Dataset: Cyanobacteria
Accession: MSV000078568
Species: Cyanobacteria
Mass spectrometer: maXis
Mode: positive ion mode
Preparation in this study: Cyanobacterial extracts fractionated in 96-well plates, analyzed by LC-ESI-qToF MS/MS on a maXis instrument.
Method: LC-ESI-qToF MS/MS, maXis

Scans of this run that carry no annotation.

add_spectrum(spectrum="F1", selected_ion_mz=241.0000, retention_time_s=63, x=[162.9733,180.9839,164.9711,198.9968,139.9768,161.9713,81.0010,197.9891,201.1179,134.9801,162.9250,173.0370,150.9727,179.0676,182.9764,212.9860,144.0844,165.9720], rel_int=[999,399,106,73,55,55,50,50,49,46,42,42,41,40,40,40,38,38])

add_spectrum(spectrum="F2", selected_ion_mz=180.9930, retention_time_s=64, x=[101.0029,144.9862,141.9602,140.0081,105.9790,134.9172,102.9979,123.9907,104.9828,153.9879,134.9575,107.0010,101.0765,114.9814,119.0019,116.9121,97.9680,113.9890], rel_int=[999,890,294,224,148,114,107,107,84,80,79,77,76,76,76,74,73,73])

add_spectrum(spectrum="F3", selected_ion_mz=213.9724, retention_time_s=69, x=[137.0014,146.0065,116.0065,176.0080,97.9930,137.9984,147.0025,107.0020,138.9994,177.0094,145.8530,98.9911,141.1521,107.9957,101.0027,47.0169,135.0578,130.9978], rel_int=[999,845,428,349,343,274,234,192,116,104,91,88,86,77,73,68,65,63])

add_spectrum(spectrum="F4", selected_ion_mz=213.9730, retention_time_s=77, x=[146.0065,137.0010,116.0066,176.0097,107.0004,147.0040,137.9989,97.9936,107.0897,143.0379,147.0354,177.0068,137.0495,108.0010,125.0104,155.0122,212.0899,117.0002], rel_int=[999,749,389,351,340,264,190,175,95,87,87,87,86,83,80,80,78,77])

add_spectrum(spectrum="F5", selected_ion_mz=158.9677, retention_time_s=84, x=[116.0055,97.9943,146.0076,107.0004,137.0001,117.0032,125.0090,99.9893,107.9978,147.0049,98.9953,113.0288,108.9969,126.0080,137.9975,115.9845,130.1269,106.8654], rel_int=[999,535,526,521,346,297,181,180,156,135,97,87,78,78,72,67,67,61])

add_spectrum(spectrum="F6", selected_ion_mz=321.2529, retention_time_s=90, x=[162.9731,240.9880,180.9866,241.9923,164.9687,198.9933,118.9870,245.0055,126.0549,231.0739,193.1528,219.9812,141.9855,242.9826,114.9708,181.9823,291.9127,204.0158], rel_int=[999,530,239,131,125,102,93,78,77,75,74,74,72,71,69,69,68,66])

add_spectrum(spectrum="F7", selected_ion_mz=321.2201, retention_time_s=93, x=[162.9735,240.9870,180.9840,242.9839,164.9724,241.9895,319.2219,96.1288,243.9887,155.0764,166.9677,165.9670,225.8249,277.0550,163.9697,165.0300,233.1139,244.9765], rel_int=[999,694,391,130,123,93,80,70,70,68,67,60,60,59,57,55,55,55])

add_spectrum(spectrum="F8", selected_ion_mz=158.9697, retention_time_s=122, x=[106.9989,116.0053,97.9940,146.0066,137.0004,117.0031,107.9993,138.0012,147.0052,98.9932,126.0298,138.9969,111.0250,108.9924,125.9784,139.9954,118.0001,102.0530], rel_int=[999,862,737,674,540,289,245,163,113,107,96,96,88,85,85,85,82,80])

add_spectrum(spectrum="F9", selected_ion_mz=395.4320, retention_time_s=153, x=[314.9454,141.1518,236.9394,173.0789,109.1026,193.0639,321.0649,355.0793,317.0927,347.1888,117.0906,351.0558,140.1456,240.9538,318.0269,356.1976,189.0972,197.9751], rel_int=[999,718,704,690,676,662,662,662,647,633,605,591,577,577,577,577,563,563])

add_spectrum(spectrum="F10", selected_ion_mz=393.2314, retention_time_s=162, x=[317.0691,391.2094,294.1028,385.0087,303.1885,97.0636,222.2146,149.0203,207.1452,355.1877,148.0865,231.0883,158.9738,220.0071,227.0497,313.9867,254.9086,181.0970], rel_int=[999,985,824,824,810,783,769,716,689,675,661,661,635,635,608,608,594,581])

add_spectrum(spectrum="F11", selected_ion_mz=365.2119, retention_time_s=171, x=[363.1786,333.1518,160.0746,347.1822,275.1993,286.1097,345.1539,197.1192,355.1313,355.6527,202.1349,260.1073,196.0754,193.0871,331.2131,349.2039,163.0619,331.1802], rel_int=[999,377,332,324,302,268,268,222,222,222,219,219,215,211,211,211,204,204])

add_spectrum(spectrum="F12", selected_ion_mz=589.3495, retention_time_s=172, x=[587.3058,586.2847,184.0755,574.3215,277.0923,365.2018,541.9352,461.7162,199.0992,312.1414,367.1472,104.1098,161.0681,165.8307,339.1115,215.0450,492.5887,164.0774], rel_int=[999,183,177,115,103,100,100,95,94,94,94,91,91,85,85,82,82,80])

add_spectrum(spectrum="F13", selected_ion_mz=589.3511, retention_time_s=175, x=[587.2977,277.0878,275.0732,432.1932,196.1390,171.0499,201.1256,96.9829,475.2744,453.1433,318.7288,494.1966,185.0897,265.1473,346.1277,191.1214,242.8564,287.1441], rel_int=[999,342,195,162,155,150,150,142,142,139,137,137,132,132,132,129,129,129])

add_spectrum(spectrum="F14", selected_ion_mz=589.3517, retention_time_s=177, x=[587.3046,277.0882,347.2272,512.1411,494.9891,587.2066,104.1089,375.2191,509.2201,386.6652,204.1114,235.0707,530.1670,543.8029,160.0466,227.0848,370.1481,231.0998], rel_int=[999,916,624,599,533,533,508,508,508,500,491,491,483,483,475,475,475,466])

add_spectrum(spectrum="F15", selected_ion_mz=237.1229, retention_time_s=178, x=[205.0222,235.0986,235.1262,147.0805,219.1055,186.0359,163.0464,114.0184,162.0695,167.0371,209.0937,189.1267,107.0891,203.0438,107.0727,193.1020,195.0315,210.1083], rel_int=[999,959,919,729,680,659,600,590,590,579,569,559,549,549,540,530,520,520])

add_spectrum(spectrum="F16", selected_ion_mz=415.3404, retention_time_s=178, x=[306.2068,338.2295,324.2177,356.2418,196.0966,195.1732,196.1744,413.1832,357.2436,167.0834,301.1435,193.1656,304.0652,155.0724,332.1476,335.2230,143.0943,156.1010], rel_int=[999,947,867,764,705,639,617,595,558,536,500,485,433,411,404,404,397,397])

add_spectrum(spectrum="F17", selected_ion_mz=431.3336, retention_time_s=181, x=[372.2333,340.2082,317.1744,168.0666,257.1460,373.2402,180.0348,238.1064,214.0727,207.0386,108.0447,384.0631,184.0623,296.0812,212.0336,165.1238,340.1228,341.2150], rel_int=[999,610,434,379,379,348,343,343,289,280,276,276,271,271,267,249,244,244])

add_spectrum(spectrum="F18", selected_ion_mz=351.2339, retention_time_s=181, x=[349.1979,293.1308,227.0306,349.1201,333.2022,315.1766,217.1056,285.1230,262.1937,145.0936,292.1259,127.0077,241.0633,341.6550,163.0691,167.0884,211.1420,138.0429], rel_int=[999,191,155,151,149,140,138,135,131,124,124,122,120,118,115,115,113,111])

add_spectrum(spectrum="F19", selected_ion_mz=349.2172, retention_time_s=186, x=[347.1839,331.1872,333.2056,205.0853,287.1932,302.1394,225.1790,228.0759,162.9781,169.1194,224.0933,135.0898,149.0956,188.1131,251.1255,285.1217,347.1401,98.9747], rel_int=[999,876,331,239,228,211,201,194,187,187,187,184,181,181,181,181,181,177])

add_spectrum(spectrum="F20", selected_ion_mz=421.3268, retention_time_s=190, x=[362.2315,363.2346,419.1989,343.1804,363.1489,211.0298,362.0977,335.1402,363.2968,387.1868,345.1726,112.9945,260.1426,344.1507,378.0662,260.2068,364.2357,185.0550], rel_int=[999,272,119,38,35,34,32,31,31,31,31,30,30,30,30,30,30,29])

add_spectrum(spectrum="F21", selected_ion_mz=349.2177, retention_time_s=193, x=[347.1845,333.2068,331.1891,315.1952,303.1913,305.2104,161.0958,287.1950,317.1719,233.1108,307.1184,299.1063,347.2256,313.1758,269.0571,330.2118,266.1500,273.1429], rel_int=[999,581,375,262,251,239,237,226,199,181,179,176,176,174,169,161,153,153])

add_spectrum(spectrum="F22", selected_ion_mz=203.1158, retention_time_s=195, x=[162.9758,180.9827,173.0677,192.0818,134.0529,164.0566,178.0829,74.0429,198.9965,166.0790,170.0623,50.9149,134.9890,139.0760,165.0036,183.0838,141.1465,165.0726], rel_int=[999,639,588,448,441,419,404,389,389,382,382,367,367,367,367,367,360,360])

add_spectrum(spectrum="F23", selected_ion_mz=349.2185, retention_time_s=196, x=[289.2154,333.2080,287.1904,219.1812,303.1640,331.1898,303.1938,89.8844,228.0998,347.1803,203.1801,235.1290,151.1118,212.0717,271.7634,285.1786,324.9268,127.1179], rel_int=[999,900,801,714,681,681,670,648,637,615,582,582,571,571,560,560,549,538])

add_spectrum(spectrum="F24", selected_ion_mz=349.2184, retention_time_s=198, x=[347.1820,333.2021,207.1010,305.2118,347.2249,261.1427,201.0894,334.2067,347.2529,331.1881,249.0802,287.2010,289.2156,188.9847,302.1324,252.1211,166.9834,253.1197], rel_int=[999,951,922,512,512,483,434,430,430,405,381,372,347,328,285,280,275,275])

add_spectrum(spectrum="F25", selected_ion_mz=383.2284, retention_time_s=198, x=[203.1048,349.1972,204.1096,381.1867,223.0946,135.0759,148.0056,381.2172,305.1366,331.7602,222.8112,113.0622,237.1081,307.0224,344.1580,167.1403,125.9360,149.0640], rel_int=[999,223,221,180,176,166,160,140,134,122,120,115,115,115,115,113,111,111])

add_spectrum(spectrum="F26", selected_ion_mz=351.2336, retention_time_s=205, x=[349.1974,289.2151,331.1915,313.1750,173.1342,167.1065,137.0961,134.1037,303.1308,348.1845,206.1304,307.2220,177.1230,145.0961,319.2350,110.9748,334.1882,272.0912], rel_int=[999,463,287,264,249,237,235,229,226,220,214,214,209,180,177,174,171,168])

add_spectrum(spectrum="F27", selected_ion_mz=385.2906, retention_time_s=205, x=[353.2441,129.0644,354.2477,336.2149,130.0521,217.0794,315.1724,147.0779,207.1744,212.0656,189.1622,368.2591,115.9581,335.2484,339.2685,383.1987,365.6935,138.1267], rel_int=[999,308,220,209,180,170,164,146,139,123,121,121,114,114,114,108,106,103])

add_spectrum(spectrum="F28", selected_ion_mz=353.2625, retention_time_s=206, x=[351.2127,305.2097,335.2234,351.1700,217.1586,289.2203,130.0509,129.0664,147.0718,337.0911,317.2149,271.2023,171.1162,105.0682,252.1134,156.0339,297.1110,179.1069], rel_int=[999,129,118,100,73,73,70,67,64,63,56,53,52,50,50,48,45,44])

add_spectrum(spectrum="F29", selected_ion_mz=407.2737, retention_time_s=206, x=[405.2236,151.0462,390.2247,387.2039,349.2003,135.0826,257.1529,366.6989,363.2506,183.0299,91.0522,231.1634,380.1773,140.1389,284.1810,137.1653,305.6913,223.1792], rel_int=[999,762,694,669,652,542,474,474,466,449,440,440,440,432,432,423,423,415])

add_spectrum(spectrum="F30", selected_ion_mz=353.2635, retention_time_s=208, x=[351.2155,273.1091,351.1815,207.1745,337.2286,107.0876,335.2196,208.8528,269.1714,156.0565,301.1888,109.0920,261.1063,155.1073,198.0503,183.0678,275.1463,159.1116], rel_int=[999,154,121,101,87,86,84,75,75,71,71,70,70,69,69,67,67,66])

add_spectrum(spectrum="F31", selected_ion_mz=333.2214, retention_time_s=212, x=[315.1932,331.1887,331.1603,258.2835,267.0367,262.1714,165.0421,197.1381,210.1082,170.0598,257.9764,201.1229,253.9731,287.1645,105.0703,249.1805,250.1110,282.0180], rel_int=[999,260,178,138,104,99,97,97,90,89,89,85,85,85,84,84,84,84])

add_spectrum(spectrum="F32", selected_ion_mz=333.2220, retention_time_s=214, x=[315.1927,316.1995,331.1866,179.9687,287.1909,227.1329,331.2179,275.1197,257.9766,267.1182,219.7913,233.1191,285.1414,180.0484,133.0674,176.9589,149.1270,95.0836], rel_int=[999,261,172,155,128,123,97,91,80,75,71,71,69,68,66,66,62,61])

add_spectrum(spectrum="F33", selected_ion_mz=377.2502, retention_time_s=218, x=[375.2046,141.1684,246.0778,334.1647,255.1886,151.0804,272.1316,275.1700,225.1226,300.1818,213.0064,243.0807,284.1452,300.2864,119.0779,361.2024,203.1069,244.2985], rel_int=[999,945,821,780,767,753,753,739,726,726,712,712,712,712,698,685,671,671])

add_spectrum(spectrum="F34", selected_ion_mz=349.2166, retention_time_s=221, x=[303.1555,347.1800,262.1521,187.0725,222.1242,291.1140,233.1177,331.1888,263.1583,207.0989,215.1436,75.0518,273.1063,221.1155,219.1004,301.1404,228.0824,299.1862], rel_int=[999,657,628,440,408,354,335,335,285,281,263,256,256,242,231,227,224,213])

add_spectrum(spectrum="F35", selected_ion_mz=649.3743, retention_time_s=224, x=[294.1339,487.2826,488.2936,573.2396,129.0754,353.1045,219.0432,316.0568,121.0995,309.1116,349.2048,380.4541,268.1672,319.0854,605.1799,247.9637,293.1041,399.2781], rel_int=[999,911,886,824,737,674,662,649,624,624,612,599,587,587,574,562,562,562])

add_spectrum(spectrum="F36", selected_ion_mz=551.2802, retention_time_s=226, x=[325.2355,326.2395,235.2071,341.0521,548.3753,249.0040,397.2008,365.1883,549.2542,548.2714,327.2474,333.1611,398.2883,511.7238,549.3973,295.1942,533.2360,184.0774], rel_int=[999,274,151,121,113,112,103,97,88,87,85,84,80,80,80,78,75,73])

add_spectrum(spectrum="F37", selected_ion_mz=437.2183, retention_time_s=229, x=[371.1664,407.7400,198.2127,336.2773,344.6898,181.1263,226.0188,189.1297,410.7270,131.0018,151.0801,247.1054,260.1939,435.2653,362.1105,393.1850,418.2628,119.0820], rel_int=[999,999,925,925,925,911,881,866,852,823,808,808,793,793,764,764,764,749])

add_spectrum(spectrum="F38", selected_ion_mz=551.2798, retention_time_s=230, x=[325.2344,326.2387,533.2368,230.9918,549.3242,249.0033,408.3083,280.1235,549.3729,387.2179,341.0526,212.9828,115.0365,328.1166,346.1582,390.2968,198.2073,518.2988], rel_int=[999,316,108,105,103,87,74,64,61,54,51,50,48,48,48,47,44,44])

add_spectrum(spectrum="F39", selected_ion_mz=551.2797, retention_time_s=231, x=[325.2353,533.2365,249.0058,326.2354,327.2383,341.0512,408.3069,230.9949,285.2416,548.3831,409.3098,140.0651,548.4267,342.0681,255.1120,246.9335,182.0006,265.0346], rel_int=[999,73,70,70,62,56,38,38,35,32,31,30,30,30,28,28,27,26])

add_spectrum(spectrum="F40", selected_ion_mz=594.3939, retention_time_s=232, x=[430.2888,576.3549,431.2933,333.2492,479.2972,386.3083,448.3062,423.2742,435.3094,577.3564,412.2881,223.0965,334.2417,393.2247,193.0941,286.2519,429.0601,443.2734], rel_int=[999,554,364,344,335,196,189,178,162,160,155,137,137,119,117,117,117,117])

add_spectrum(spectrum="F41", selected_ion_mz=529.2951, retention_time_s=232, x=[285.2422,303.2523,211.2061,286.2475,304.2560,511.2509,437.2147,229.2197,212.2105,109.1041,123.1163,287.2510,236.1445,383.3003,199.9735,140.0544,131.0873,343.0736], rel_int=[999,530,457,233,175,83,79,78,70,61,53,52,48,48,41,39,38,38])

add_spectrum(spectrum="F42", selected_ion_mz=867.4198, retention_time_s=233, x=[453.1676,454.1677,455.1684,437.1928], rel_int=[999,236,144,54])

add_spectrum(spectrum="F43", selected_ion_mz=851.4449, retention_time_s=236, x=[437.1942,438.1977,439.2027], rel_int=[999,313,59])

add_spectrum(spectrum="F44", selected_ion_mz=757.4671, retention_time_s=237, x=[437.1933,343.2248,438.1974,344.2239,439.2040,579.2285,134.1064,347.8563,329.2678,101.0064,293.1073,342.2707,435.2816,712.9578,332.7109,375.3127,351.1414,443.2862], rel_int=[999,350,186,158,111,105,76,75,73,71,71,68,68,68,65,65,64,64])

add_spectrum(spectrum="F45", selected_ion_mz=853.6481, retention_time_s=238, x=[437.1930,438.1992,793.5855,794.5989,439.2042,181.0515,522.1801,803.7230,543.1548,520.1448,352.2236,850.6162,121.0994,850.0533,296.1987,315.1904,179.1394,217.0771], rel_int=[999,458,179,174,116,95,93,90,88,86,85,85,83,83,81,81,80,78])

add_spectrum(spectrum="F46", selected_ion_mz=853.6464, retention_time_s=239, x=[438.1975,437.1906,351.1818,794.5923,437.0021,793.5757,442.1549,729.2069,275.1363,292.8990,305.1039,120.0895,548.2396,239.2234,425.1935,444.3587,807.9925,479.2356], rel_int=[999,529,344,328,317,311,295,284,278,273,267,251,251,246,246,240,240,235])

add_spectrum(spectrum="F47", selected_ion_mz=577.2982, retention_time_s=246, x=[353.2712,351.2498,278.2083,243.2074,261.2229,574.2384,410.3169,352.2578,341.0475,498.1915,534.7413,295.2109,335.2606,354.2721,558.2142,205.1364,262.2269,397.2042], rel_int=[999,879,817,571,535,450,419,326,312,308,290,268,259,254,250,245,241,241])

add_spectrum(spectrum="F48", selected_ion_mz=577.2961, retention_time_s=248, x=[351.2504,278.2138,353.2643,408.3159,261.2220,262.2242,485.2127,575.2411,243.2094,101.0022,321.1318,354.2725,562.2837,291.2427,335.2548,528.5009,163.1431,207.1764], rel_int=[999,846,803,601,519,475,371,355,349,339,339,328,322,317,311,300,295,289])

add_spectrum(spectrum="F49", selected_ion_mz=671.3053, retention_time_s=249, x=[669.2558,525.2522,593.2313,597.2345,594.2350,551.2357,552.2297,668.2523,523.2357,534.2258,343.1278,584.2709,527.2614,553.2457,539.6870,194.9598,583.2470,535.2316], rel_int=[999,401,356,307,255,245,224,216,208,208,193,190,187,182,172,169,161,159])

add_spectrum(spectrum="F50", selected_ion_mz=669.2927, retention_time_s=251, x=[551.2318,593.2292,667.2393,533.2209,535.2313,582.2516,523.2397,534.2255,583.2452,525.2800,502.1959,244.1086,390.1214,553.2484,315.0491,534.2795,537.2592,532.2161], rel_int=[999,771,667,579,494,435,425,420,400,346,321,302,297,297,282,282,282,277])

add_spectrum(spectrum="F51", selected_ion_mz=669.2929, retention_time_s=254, x=[667.2349,534.2230,551.2233,343.1320,552.2258,593.2235,532.2006,524.2349,549.2144,565.2325,582.2487,187.1072,610.2290,638.2172,583.2471,503.2122,553.2309,481.4078], rel_int=[999,754,735,708,481,440,400,359,309,304,300,295,295,286,277,263,263,259])

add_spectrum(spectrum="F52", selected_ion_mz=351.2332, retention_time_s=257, x=[263.1266,223.0944,264.1277,305.2082,349.1971,333.2052,222.1213,175.1104,310.2378,293.2114,251.1209,334.2116,235.1326,212.0950,271.1373,211.0936,197.0798,182.1557], rel_int=[999,737,227,146,141,135,94,94,66,62,60,56,55,53,52,51,50,49])

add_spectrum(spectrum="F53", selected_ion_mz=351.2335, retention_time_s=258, x=[263.1262,223.0950,224.0979,182.0919,333.2053,349.2001,175.1088,211.0935,305.2078,251.1229,289.2130,310.2446,259.2057,183.0896,165.0904,317.2097,287.2057,293.2110], rel_int=[999,986,149,125,125,118,107,93,89,89,78,74,72,71,63,60,56,55])

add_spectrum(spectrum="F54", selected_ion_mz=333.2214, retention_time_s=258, x=[266.1059,159.1219,331.1831,236.0942,284.1315,160.9921,290.1270,162.0978,230.1153,267.0895,317.2117,238.1539,191.1055,282.0221,223.0788,237.9942,288.2150,314.1420], rel_int=[999,853,853,839,813,773,746,733,733,719,719,693,653,640,626,626,626,626])

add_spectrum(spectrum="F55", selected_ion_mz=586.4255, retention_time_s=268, x=[408.3120,422.3268,409.3113,568.3894,275.2362,420.3156,121.1033,569.3894,247.2408,293.2516,219.2106,565.7484,217.1956,212.1268,127.1168,226.1475,312.6691,494.0562], rel_int=[999,393,356,152,133,131,125,116,107,103,90,87,83,78,76,73,71,67])

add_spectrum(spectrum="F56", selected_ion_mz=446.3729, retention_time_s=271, x=[236.1495,428.3381,430.2786,356.6820,268.0953,144.1045,331.1554,415.1333,286.2419,203.1463,237.1559,273.0380,245.0918,314.1419,378.2676,211.0646,227.1033,419.7744], rel_int=[999,352,219,206,203,193,193,193,171,168,168,168,165,165,165,162,162,162])

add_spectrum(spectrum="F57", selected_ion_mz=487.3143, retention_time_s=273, x=[467.2146,485.2468,443.1645,275.1465,339.1681,429.9220,385.1883,453.2888,213.1048,447.1322,136.0793,223.1381,387.4373,389.0529,450.2727,430.6940,166.0872,400.2047], rel_int=[999,951,817,755,719,719,707,707,694,694,670,670,670,646,646,609,597,597])

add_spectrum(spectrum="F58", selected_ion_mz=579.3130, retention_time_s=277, x=[353.2676,263.2374,355.2852,354.2681,245.2263,249.0090,97.0990,561.2733,212.9831,230.9968,264.2353,454.2414,356.2918,577.3398,577.3896,369.1430,115.0751,246.2382], rel_int=[999,448,382,376,345,147,129,103,100,100,92,92,88,87,87,74,72,71])

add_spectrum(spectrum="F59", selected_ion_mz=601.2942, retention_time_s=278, x=[377.2679,311.2249,270.9807,345.0219,412.3223,377.4208,288.9951,303.1854,516.3668,205.1254,275.1732,208.8733,437.1940,279.1921,491.8081,339.2953,403.1605,415.8616], rel_int=[999,872,684,521,375,369,357,357,351,339,339,327,309,303,303,285,285,285])

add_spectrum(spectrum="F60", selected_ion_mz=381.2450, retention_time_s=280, x=[349.1074,335.1065,252.1306,126.0229,379.2108,315.1496,221.1165,333.1707,361.1715,379.2833,145.0602,367.1464,235.1272,166.0869,309.1982,347.1136,136.0837,328.2134], rel_int=[999,978,874,864,780,749,697,697,676,676,645,625,593,562,562,562,552,552])

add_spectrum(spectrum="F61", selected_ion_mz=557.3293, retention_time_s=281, x=[313.2736,239.2357,314.2759,331.2830,332.2898,240.2393,257.2510,539.2924,190.9987,416.0876,380.7169,219.1368,137.0954,352.3007,555.2925,490.6731,329.2526,184.0733], rel_int=[999,436,405,397,211,117,106,98,77,60,56,50,48,48,47,46,45,44])

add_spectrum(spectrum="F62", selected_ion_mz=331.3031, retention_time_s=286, x=[312.6747,239.2382,313.2748,240.1441,314.2770,313.1775,329.2074,304.1711,321.6815,240.2420,329.0618,249.1542,241.1513,222.1375,313.2297,304.6699,97.1008,249.2279], rel_int=[999,619,528,470,436,423,281,202,178,144,131,129,127,122,122,120,116,114])

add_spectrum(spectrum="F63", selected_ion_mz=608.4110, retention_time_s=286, x=[462.3183,463.3222,423.2702,424.2700,152.0680,208.0940,464.3276,606.3563,431.2874,176.0683,500.5712,429.2043,282.9752,165.0654,162.9426,315.1655,252.9330,507.3123], rel_int=[999,438,409,226,203,202,114,81,71,69,61,60,58,56,54,53,49,49])

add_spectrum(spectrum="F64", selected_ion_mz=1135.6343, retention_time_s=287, x=[579.2814,353.2676,580.2863,581.2855,230.9998,354.2703,601.2651,355.2852,582.2783,935.3939,595.2468,561.2709,771.2507,449.3002,433.0222,395.2794,1007.3214,310.1828], rel_int=[999,618,322,124,121,99,99,91,71,67,55,54,48,47,46,44,44,43])

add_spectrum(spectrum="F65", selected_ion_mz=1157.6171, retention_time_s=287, x=[601.2590,608.3754,602.2655,597.2635,603.2578,604.2702,598.2357,596.2548,823.2873,234.1537,600.2252,868.4569,752.8423,826.2878,601.4008,432.4220,892.3826,343.1768], rel_int=[999,284,282,178,153,128,123,96,92,90,86,86,84,84,81,79,79,77])

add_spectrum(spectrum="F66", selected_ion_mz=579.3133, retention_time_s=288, x=[353.2665,354.2679,355.2708,249.0049,341.0896,341.0510,405.1923,333.2989,333.2371,286.2821,367.2294,548.4078,230.9883,321.6744,302.8419,561.2700,563.2803,157.0700], rel_int=[999,166,106,84,33,33,33,32,28,27,27,27,26,24,24,24,24,23])

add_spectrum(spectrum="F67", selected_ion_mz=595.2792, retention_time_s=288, x=[264.9685,295.1929,246.9575,375.0219,357.0157,314.2104,224.9794,369.2364,182.9966,180.9550,206.9607,313.2050,282.9803,126.9654,422.3426,161.0959,300.9949,219.8151], rel_int=[999,950,556,401,366,348,345,306,302,299,295,281,232,225,197,193,193,183])

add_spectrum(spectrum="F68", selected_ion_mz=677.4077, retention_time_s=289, x=[608.3819,601.2651,515.3195,675.3719,596.2555,353.2620,602.2579,377.0179,595.2418,629.2744,327.1833,348.2455,423.2915,517.3156,462.1905,243.1080,271.0714,609.3821], rel_int=[999,987,862,565,521,459,428,354,341,341,310,310,310,310,304,298,298,292])

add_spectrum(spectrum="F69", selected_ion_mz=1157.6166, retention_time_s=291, x=[601.2609,602.2651,603.2680,595.2453,579.2689,596.2476,597.2492,608.3774,346.2100,1080.5188,307.0085,481.2595,884.9372,648.1801,290.9679,235.1352,805.2576,268.1798], rel_int=[999,418,216,194,123,121,109,87,80,79,77,72,72,69,68,66,66,65])

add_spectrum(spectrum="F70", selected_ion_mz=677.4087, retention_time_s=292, x=[515.3192,595.2478,601.2640,597.2424,596.2449,630.2139,335.1801,608.3716,602.2641,544.5792,264.9653,660.2670,675.3771,379.2101,327.1959,600.2543,516.3184,297.1857], rel_int=[999,862,712,504,500,416,383,325,321,291,287,287,283,271,266,254,246,241])

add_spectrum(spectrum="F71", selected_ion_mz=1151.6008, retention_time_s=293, x=[595.2479,601.2656,596.2460,597.2501,613.2552,579.2642,602.2597,925.5283,295.2027,313.2289,360.7221,229.1169,594.2917,595.1847,615.2416,691.2540,257.2044,354.2280], rel_int=[999,375,367,252,133,112,107,99,83,83,83,76,75,75,73,73,71,71])

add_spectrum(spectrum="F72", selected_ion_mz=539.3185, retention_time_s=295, x=[239.2359,191.0018,313.2743,132.9918,537.6021,117.0772,127.0392,260.1164,110.0396,100.0464,227.0248,135.0086,381.6920,478.7168,127.1513,179.0057,235.1226,339.1182], rel_int=[999,571,529,305,207,196,196,193,189,186,179,175,172,172,168,168,165,165])

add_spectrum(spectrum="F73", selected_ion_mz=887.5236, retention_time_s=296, x=[601.2584,602.2674,579.2764,353.2654,580.2838,595.2505,603.2638,333.2044,608.3690,262.1714,602.1610,595.3195,538.1190,377.2340,604.2496,596.2385,331.2994,473.2420], rel_int=[999,488,475,402,224,212,144,134,122,113,111,109,101,100,100,98,92,92])

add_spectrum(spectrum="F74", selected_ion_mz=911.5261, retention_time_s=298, x=[601.2623,602.2678,603.2704,579.2806,580.2835,595.2466,353.2700,909.4769,248.9982,354.2645,596.2465,599.2360,367.2560,617.2668,613.3177,581.2848,634.4271,478.2314], rel_int=[999,529,241,238,181,168,128,107,94,83,83,83,79,74,73,65,64,63])
